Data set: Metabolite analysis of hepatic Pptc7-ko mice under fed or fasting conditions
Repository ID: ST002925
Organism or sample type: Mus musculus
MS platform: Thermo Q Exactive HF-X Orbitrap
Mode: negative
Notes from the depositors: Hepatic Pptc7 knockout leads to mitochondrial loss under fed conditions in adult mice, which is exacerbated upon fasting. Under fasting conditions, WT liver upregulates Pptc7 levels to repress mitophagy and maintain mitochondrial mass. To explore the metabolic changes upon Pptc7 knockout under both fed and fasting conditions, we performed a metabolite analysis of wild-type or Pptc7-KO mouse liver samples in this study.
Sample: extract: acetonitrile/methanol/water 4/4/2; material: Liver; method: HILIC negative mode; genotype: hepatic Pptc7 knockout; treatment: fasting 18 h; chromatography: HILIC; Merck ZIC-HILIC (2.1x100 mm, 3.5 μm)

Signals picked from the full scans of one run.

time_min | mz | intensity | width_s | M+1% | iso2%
8.58 | 272.0992 | 1.3e6 | 4 | 16 | 15
8.58 | 215.0646 | 1.2e6 | 5 | - | -
8.58 | 226.0750 | 1.1e6 | 5 | - | -
8.58 | 283.1640 | 7.4e5 | 4 | - | -
8.58 | 130.1137 | 6.9e5 | 9 | - | -
8.59 | 288.0767 | 2.4e6 | 4 | 12 | -
8.59 | 140.9073 | 2.1e6 | 4 | - | -
8.59 | 141.1233 | 1.5e6 | 4 | - | -
8.59 | 253.0314 | 1.5e6 | 5 | - | -
8.59 | 234.9757 | 1.2e6 | 58 | - | -
8.59 | 146.8493 | 1.2e6 | 5 | - | -
8.59 | 147.0792 | 8.7e5 | 5 | - | -
8.59 | 184.0097 | 8.6e5 | 68 | - | -
8.59 | 370.0796 | 8.6e5 | 4 | 9 | -
8.59 | 130.0583 | 6.4e5 | 4 | - | -
8.59 | 141.1268 | 6.4e5 | 6 | - | -
8.59 | 294.0937 | 6.1e5 | 5 | - | -
8.59 | 130.1846 | 5.6e5 | 5 | - | -
8.60 | 85.0034 | 1.4e6 | 28 | - | -
8.60 | 123.9012 | 1.1e6 | 18 | - | -
8.61 | 116.0246 | 2.1e6 | 47 | - | -
8.61 | 188.0924 | 5.8e5 | 4 | - | -
8.62 | 143.9906 | 3.2e6 | 68 | 2 | -
8.63 | 235.9735 | 3.4e6 | 39 | 6 | -
8.63 | 305.0232 | 1.6e6 | 49 | 13 | -
8.63 | 621.3353 | 6.7e5 | 5 | 43 | -
8.63 | 317.9767 | 5.6e5 | 35 | - | -
8.65 | 141.0465 | 8.4e5 | 25 | - | -
8.65 | 146.9975 | 5.6e5 | 13 | - | -
8.70 | 127.0005 | 2.8e6 | 38 | - | -
8.70 | 119.9461 | 1.5e6 | 5 | - | -
8.71 | 68.0131 | 1.2e6 | 91 | - | -
8.73 | 199.0373 | 2.5e6 | 6 | 7 | -
8.73 | 148.9694 | 1.3e6 | 61 | - | -
8.74 | 140.9851 | 1.0e6 | 8 | - | -
8.75 | 98.9481 | 6.1e5 | 27 | - | -
8.78 | 141.1265 | 6.2e5 | 4 | - | -
8.82 | 158.9882 | 6.3e5 | 84 | - | -
8.86 | 119.9461 | 1.3e6 | 20 | - | -
8.86 | 230.0467 | 1.1e6 | 7 | - | -
